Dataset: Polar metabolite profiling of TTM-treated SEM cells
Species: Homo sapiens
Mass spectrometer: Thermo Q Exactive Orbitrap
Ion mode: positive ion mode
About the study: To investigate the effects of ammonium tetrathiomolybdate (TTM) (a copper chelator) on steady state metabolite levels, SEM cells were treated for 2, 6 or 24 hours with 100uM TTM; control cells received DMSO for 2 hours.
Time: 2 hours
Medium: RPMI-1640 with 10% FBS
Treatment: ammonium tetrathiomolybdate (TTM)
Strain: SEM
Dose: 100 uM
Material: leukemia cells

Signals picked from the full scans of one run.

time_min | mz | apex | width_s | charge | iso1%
6.76 | 244.101 | 1.7e5 | 12 | - | -
6.76 | 327.070 | 1.6e5 | 12 | - | -
6.76 | 122.060 | 1.5e5 | 27 | - | -
6.76 | 345.082 | 1.5e5 | 37 | - | -
6.76 | 454.157 | 1.4e5 | 7 | - | -
6.76 | 401.120 | 1.4e5 | 14 | - | -
6.76 | 208.082 | 1.4e5 | 14 | - | -
6.76 | 410.130 | 1.2e5 | 10 | - | -
6.78 | 218.114 | 9.4e5 | 16 | - | -
6.78 | 241.082 | 7.1e5 | 17 | - | -
6.78 | 288.108 | 6.3e5 | 25 | - | -
6.78 | 248.113 | 6.0e5 | 30 | - | -
6.78 | 190.108 | 6.0e5 | 30 | - | -
6.78 | 124.040 | 3.5e5 | 22 | - | -
6.78 | 277.104 | 2.6e5 | 17 | - | -
6.78 | 331.114 | 2.6e5 | 30 | - | -
6.78 | 190.083 | 2.5e5 | 16 | - | -
6.78 | 272.125 | 2.4e5 | 28 | - | -
6.78 | 326.088 | 2.2e5 | 24 | - | -
6.78 | 300.120 | 2.0e5 | 51 | - | -
6.78 | 197.056 | 1.9e5 | 33 | - | -
6.78 | 193.061 | 1.9e5 | 32 | - | -
6.78 | 416.120 | 1.7e5 | 17 | - | -
6.78 | 304.151 | 1.7e5 | 27 | - | -
6.78 | 312.120 | 1.7e5 | 15 | - | -
6.78 | 317.087 | 1.5e5 | 29 | - | -
6.78 | 354.130 | 1.3e5 | 9 | - | -
6.78 | 368.099 | 1.2e5 | 14 | - | -
6.80 | 158.045 | 5.4e5 | 17 | - | -
6.80 | 322.125 | 4.4e5 | 16 | - | -
6.80 | 158.166 | 4.3e5 | 243 | - | -
6.80 | 312.093 | 2.9e5 | 21 | - | -
6.80 | 172.108 | 2.7e5 | 105 | - | -
6.80 | 262.112 | 2.5e5 | 27 | - | -
6.80 | 241.094 | 2.3e5 | 9 | - | -
6.80 | 228.098 | 2.3e5 | 28 | - | -
6.80 | 300.072 | 1.9e5 | 20 | - | -
6.80 | 290.135 | 1.8e5 | 17 | - | -
6.80 | 371.109 | 1.7e5 | 14 | - | -
6.80 | 158.058 | 1.7e5 | 9 | - | -
